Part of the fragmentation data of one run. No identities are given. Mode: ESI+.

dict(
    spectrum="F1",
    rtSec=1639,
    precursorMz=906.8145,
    ions={90.9775: 100, 132.9855: 7, 158.9654: 33, 162.0498: 9, 174.1332: 8, 198.1159: 6, 226.9516: 91, 255.0143: 6, 267.2719: 8, 271.9852: 8, 294.9394: 9, 307.2279: 6, 314.1750: 8, 362.9285: 40, 369.1463: 10, 411.3875: 6, 428.9043: 7, 430.9144: 37, 458.3170: 7, 479.1962: 5, 497.9511: 7, 498.8981: 9, 566.8895: 6, 625.5012: 6, 773.4211: 7, 837.1949: 7, 868.6082: 9, 878.9290: 6}
)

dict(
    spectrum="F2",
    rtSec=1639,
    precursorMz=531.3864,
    ions={45.0336: 4, 90.9781: 10, 135.1095: 3, 137.0563: 4, 138.0350: 4, 158.9669: 6, 176.0641: 3, 189.0140: 3, 192.0839: 3, 225.9422: 4, 226.1629: 3, 240.1787: 5, 262.1612: 3, 268.2044: 4, 276.1633: 4, 280.2096: 4, 281.2170: 3, 306.2221: 5, 332.2382: 3, 336.2695: 4, 374.2859: 4, 387.2836: 3, 411.1620: 4, 461.3925: 3, 503.3232: 4, 512.4199: 3, 529.8138: 5, 531.3868: 100}
)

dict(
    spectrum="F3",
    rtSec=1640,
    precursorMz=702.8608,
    ions={90.9768: 42, 158.9653: 15, 226.9522: 100, 227.9526: 4, 362.9271: 8}
)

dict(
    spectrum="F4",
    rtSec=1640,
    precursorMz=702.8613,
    ions={90.9767: 46, 158.9638: 11, 226.9518: 100, 227.9563: 6, 362.9256: 8, 700.6673: 5}
)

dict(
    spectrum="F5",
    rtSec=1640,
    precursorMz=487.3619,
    ions={73.0458: 3, 80.9488: 13, 81.0099: 5, 81.0184: 5, 82.0131: 6, 90.9767: 5, 94.0224: 5, 101.0707: 9, 107.0740: 5, 122.0589: 4, 150.0886: 5, 158.9688: 5, 165.1149: 6, 175.0339: 4, 194.1154: 11, 204.0904: 4, 210.1075: 4, 216.9225: 7, 217.0837: 3, 222.1326: 4, 226.9559: 3, 246.1332: 5, 261.1503: 4, 262.1595: 5, 331.2252: 3, 343.2257: 3, 485.3984: 4, 487.3611: 100}
)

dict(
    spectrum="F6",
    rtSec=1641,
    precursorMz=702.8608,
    ions={90.9773: 53, 158.9646: 12, 226.9522: 100, 227.9557: 5, 294.9408: 7, 700.6733: 11}
)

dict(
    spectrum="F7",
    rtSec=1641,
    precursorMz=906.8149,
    ions={90.9767: 100, 147.0655: 4, 157.1031: 4, 158.0958: 4, 158.9643: 19, 174.1273: 13, 175.0297: 6, 186.1315: 5, 189.1046: 5, 226.9516: 60, 227.9579: 6, 238.1596: 5, 271.0979: 7, 324.1254: 4, 357.1950: 5, 357.2330: 4, 362.8793: 5, 362.9265: 32, 363.9313: 9, 364.9286: 6, 397.0495: 6, 402.2257: 4, 430.9126: 36, 431.9234: 5, 459.2979: 5, 498.9024: 14, 770.8473: 6, 904.8381: 5}
)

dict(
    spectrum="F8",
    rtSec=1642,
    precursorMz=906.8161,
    ions={90.9770: 32, 142.9399: 10, 156.9529: 50, 158.9650: 58, 194.1155: 8, 224.9402: 26, 226.9514: 100, 282.0834: 9, 292.9311: 14, 304.9268: 15, 389.9494: 9, 402.8449: 8, 428.9010: 10, 430.9153: 30, 475.0097: 8, 508.8969: 9, 564.8774: 9, 565.8898: 9, 566.8912: 24, 634.8738: 15, 667.9722: 9, 675.8743: 9, 703.4844: 9, 703.8581: 9, 710.8176: 8, 761.8748: 8, 771.9614: 8, 863.5682: 8}
)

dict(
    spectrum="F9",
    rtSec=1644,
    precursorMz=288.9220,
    ions={56.9652: 13, 57.9329: 8, 90.9772: 100, 94.0453: 10, 97.9724: 8, 97.9941: 8, 110.0717: 14, 120.0783: 6, 127.9778: 9, 128.8728: 8, 136.9246: 9, 145.9916: 8, 157.1005: 8, 159.9197: 8, 159.9675: 5, 165.1143: 13, 190.8582: 11, 191.0662: 6, 199.1214: 6, 202.0736: 5, 203.9109: 5, 218.8702: 5, 220.9329: 9, 221.9225: 4, 223.1615: 6, 236.8673: 13, 252.1546: 5}
)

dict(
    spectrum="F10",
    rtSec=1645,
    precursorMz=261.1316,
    ions={56.9639: 10, 64.9254: 9, 70.0656: 8, 90.9790: 7, 136.9207: 9, 146.0608: 4, 148.9860: 7, 167.9929: 4, 171.0106: 8, 177.9480: 14, 177.9841: 7, 178.9911: 8, 188.0712: 7, 210.9669: 4, 216.8390: 4, 218.9012: 4, 238.9648: 9, 261.1317: 100}
)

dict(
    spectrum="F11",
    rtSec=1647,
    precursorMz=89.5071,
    ions={53.9389: 10, 54.9372: 7, 55.9340: 100, 56.9346: 4, 57.9344: 36, 59.9298: 16, 72.9367: 16, 79.9422: 4, 81.9369: 32}
)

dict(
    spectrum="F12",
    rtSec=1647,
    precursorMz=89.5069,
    ions={53.9391: 6, 55.9340: 100, 57.9345: 47, 59.9298: 16, 71.9281: 5, 72.9367: 15, 81.9373: 24}
)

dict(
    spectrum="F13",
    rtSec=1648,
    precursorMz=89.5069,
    ions={55.9341: 100, 56.9342: 5, 57.9344: 66, 59.9304: 22, 71.9291: 9, 72.9370: 15, 80.9408: 5, 81.9369: 35}
)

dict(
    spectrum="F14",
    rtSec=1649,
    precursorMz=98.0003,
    ions={55.9340: 31, 56.9431: 33, 57.9344: 12, 67.9955: 12, 68.9925: 45, 69.9924: 5, 70.9410: 8, 71.9291: 10, 71.9529: 7, 72.0220: 9, 72.9362: 16, 76.9848: 10, 77.0025: 8, 77.0198: 20, 77.9991: 57, 79.9415: 6, 79.9974: 11, 80.9731: 7, 81.9988: 9, 82.9962: 100, 83.9978: 7, 84.9923: 8, 86.0225: 11, 87.0042: 46, 93.0038: 7, 98.0019: 8}
)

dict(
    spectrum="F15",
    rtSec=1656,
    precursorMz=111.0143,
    ions={55.9339: 23, 57.9340: 16, 66.9913: 9, 67.9341: 10, 68.9931: 21, 69.9324: 6, 69.9860: 6, 70.0119: 8, 70.9409: 13, 72.9367: 16, 77.9985: 42, 78.9986: 47, 80.9990: 8, 82.9963: 100, 83.9959: 17, 84.9925: 8, 87.0034: 20, 87.9946: 10, 88.0031: 7, 90.9480: 5, 96.0604: 9, 97.0002: 30, 98.0004: 20, 98.9617: 7, 98.9978: 8, 99.9475: 17, 103.9435: 7, 103.9958: 9}
)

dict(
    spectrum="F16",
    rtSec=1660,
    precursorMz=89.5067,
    ions={55.9341: 62, 56.9628: 5, 57.9343: 7, 61.0075: 13, 66.9911: 8, 68.9517: 5, 68.9934: 31, 71.9889: 9, 72.9367: 29, 76.9873: 8, 77.0000: 9, 77.9985: 100, 78.9973: 7, 81.9372: 39, 82.9963: 58, 83.9962: 18, 87.0046: 25}
)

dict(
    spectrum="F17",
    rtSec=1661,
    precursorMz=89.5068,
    ions={55.9339: 100, 57.9344: 32, 59.9290: 11, 68.9525: 10, 72.9366: 34, 80.9393: 4, 81.9373: 33}
)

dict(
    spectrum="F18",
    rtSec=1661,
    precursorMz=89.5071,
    ions={55.9334: 48, 56.9648: 7, 56.9860: 5, 57.9347: 15, 60.9878: 6, 68.9523: 6, 68.9918: 7, 69.9363: 4, 70.0136: 7, 70.9421: 7, 70.9888: 5, 72.9367: 17, 77.0012: 8, 77.9991: 59, 80.9407: 6, 81.9362: 17, 82.9425: 7, 82.9965: 100, 83.9992: 5, 85.9904: 6, 87.0070: 19}
)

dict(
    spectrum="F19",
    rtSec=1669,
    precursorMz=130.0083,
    ions={60.9860: 58, 63.9281: 6, 71.9306: 5, 72.9975: 7, 74.0230: 4, 76.0016: 8, 78.9968: 34, 85.0075: 8, 86.0173: 14, 87.0264: 6, 88.9348: 8, 88.9811: 100, 88.9921: 50, 89.9413: 6, 89.9847: 7, 97.0074: 5, 104.0279: 5, 106.9920: 15, 116.9870: 20, 117.9904: 6}
)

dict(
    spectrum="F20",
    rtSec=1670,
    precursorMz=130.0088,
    ions={55.9353: 9, 60.9863: 40, 74.0252: 10, 78.9972: 23, 84.0801: 6, 86.0182: 24, 88.1111: 7, 88.9814: 100, 88.9926: 27, 102.0148: 6, 106.9834: 6, 112.9594: 5, 116.9885: 33}
)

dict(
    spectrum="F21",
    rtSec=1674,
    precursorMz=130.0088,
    ions={60.9859: 19, 78.9966: 25, 86.0179: 8, 88.1127: 5, 88.9814: 100, 88.9922: 19, 116.9877: 25}
)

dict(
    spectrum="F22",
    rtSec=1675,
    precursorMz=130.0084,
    ions={55.9338: 25, 57.0214: 4, 57.0569: 7, 57.9342: 6, 58.0647: 6, 60.9860: 100, 62.9812: 30, 67.9341: 8, 69.0686: 8, 71.9294: 5, 76.0010: 11, 78.9961: 14, 80.9940: 7, 83.9300: 4, 84.0783: 4, 88.9927: 67, 90.9883: 21, 100.9421: 8, 118.9940: 8}
)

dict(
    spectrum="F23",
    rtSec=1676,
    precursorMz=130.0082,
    ions={45.9778: 10, 50.0148: 10, 51.9665: 5, 55.9337: 48, 57.0560: 12, 59.9318: 7, 60.9857: 100, 62.9282: 9, 62.9902: 12, 69.0685: 14, 70.0632: 26, 70.9425: 9, 72.9365: 12, 78.0119: 5, 78.9963: 24, 79.0042: 7, 80.9928: 14, 86.0953: 14, 88.9919: 81, 89.9432: 15, 90.9882: 20, 99.0027: 10, 117.0001: 5, 118.9968: 32}
)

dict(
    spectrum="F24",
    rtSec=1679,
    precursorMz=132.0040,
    ions={50.0134: 11, 55.0534: 5, 55.9334: 19, 57.0571: 12, 57.9329: 12, 60.9853: 100, 62.9285: 6, 62.9818: 28, 68.9513: 26, 71.0727: 10, 72.9377: 11, 72.9979: 11, 77.9517: 10, 78.9965: 25, 88.9926: 50, 90.9011: 13, 90.9902: 35, 92.8991: 7, 95.0506: 10, 97.0056: 8, 106.0644: 9, 116.9861: 11, 118.9936: 7}
)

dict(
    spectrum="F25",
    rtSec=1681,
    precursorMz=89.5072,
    ions={55.9343: 100, 57.9344: 12, 58.9320: 8, 59.9300: 7, 71.9298: 5, 72.9365: 5, 77.9903: 9, 80.9934: 9, 81.9372: 26, 82.9397: 4}
)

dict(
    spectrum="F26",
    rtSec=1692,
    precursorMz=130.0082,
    ions={46.9867: 18, 55.0530: 6, 55.9341: 13, 56.9648: 6, 57.9349: 9, 59.0009: 4, 59.0488: 6, 60.9862: 100, 62.9274: 8, 62.9813: 34, 66.9852: 5, 67.0539: 5, 67.9352: 6, 69.0330: 6, 69.0683: 5, 71.0482: 5, 71.9290: 13, 72.9373: 7, 76.9779: 10, 77.0380: 4, 78.9966: 23, 81.9794: 4, 82.9955: 8, 87.9296: 4, 88.9924: 93, 90.9891: 32, 106.0651: 5, 118.9940: 15}
)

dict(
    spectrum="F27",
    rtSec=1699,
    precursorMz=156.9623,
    ions={60.9881: 5, 63.0017: 6, 72.9862: 41, 77.0383: 5, 78.9828: 4, 79.0211: 12, 88.9810: 5, 106.9923: 30, 116.9768: 100, 125.9685: 4}
)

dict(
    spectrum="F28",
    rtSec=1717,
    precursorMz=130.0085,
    ions={55.0520: 9, 55.9339: 18, 56.0534: 9, 60.9864: 100, 62.9822: 33, 67.9347: 15, 68.9511: 9, 70.0661: 16, 72.9358: 12, 72.9963: 8, 78.9966: 19, 84.9599: 5, 87.0061: 6, 88.9927: 74, 90.9890: 30, 105.0456: 6, 106.0660: 8, 117.0002: 6, 118.9810: 5, 118.9942: 15}
)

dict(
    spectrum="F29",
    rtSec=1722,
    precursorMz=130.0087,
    ions={56.0486: 14, 60.9863: 40, 71.0477: 7, 74.0246: 7, 78.9979: 26, 84.0800: 18, 85.0280: 12, 86.0177: 26, 88.9537: 14, 88.9809: 100, 88.9930: 25, 106.9932: 16, 116.9888: 15}
)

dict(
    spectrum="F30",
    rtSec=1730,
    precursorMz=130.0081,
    ions={59.9290: 13, 60.9867: 34, 62.9890: 11, 74.0230: 19, 78.9975: 49, 84.0426: 12, 84.0811: 24, 86.0170: 35, 86.0996: 17, 88.9542: 7, 88.9818: 100, 88.9931: 26, 94.9943: 16, 97.0105: 10, 116.9877: 40}
)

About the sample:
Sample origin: Pseudomonas aeruginosa
MS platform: timsTOF Pro
Study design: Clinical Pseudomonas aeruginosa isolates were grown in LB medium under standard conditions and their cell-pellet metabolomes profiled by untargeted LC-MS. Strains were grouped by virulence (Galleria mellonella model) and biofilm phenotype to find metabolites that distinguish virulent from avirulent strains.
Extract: methanol
Method: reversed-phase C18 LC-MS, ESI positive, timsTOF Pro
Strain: isolate MHH17546
Medium: LB medium
Time: grown to OD600 about 2
Material: bacterial cell pellet
Study: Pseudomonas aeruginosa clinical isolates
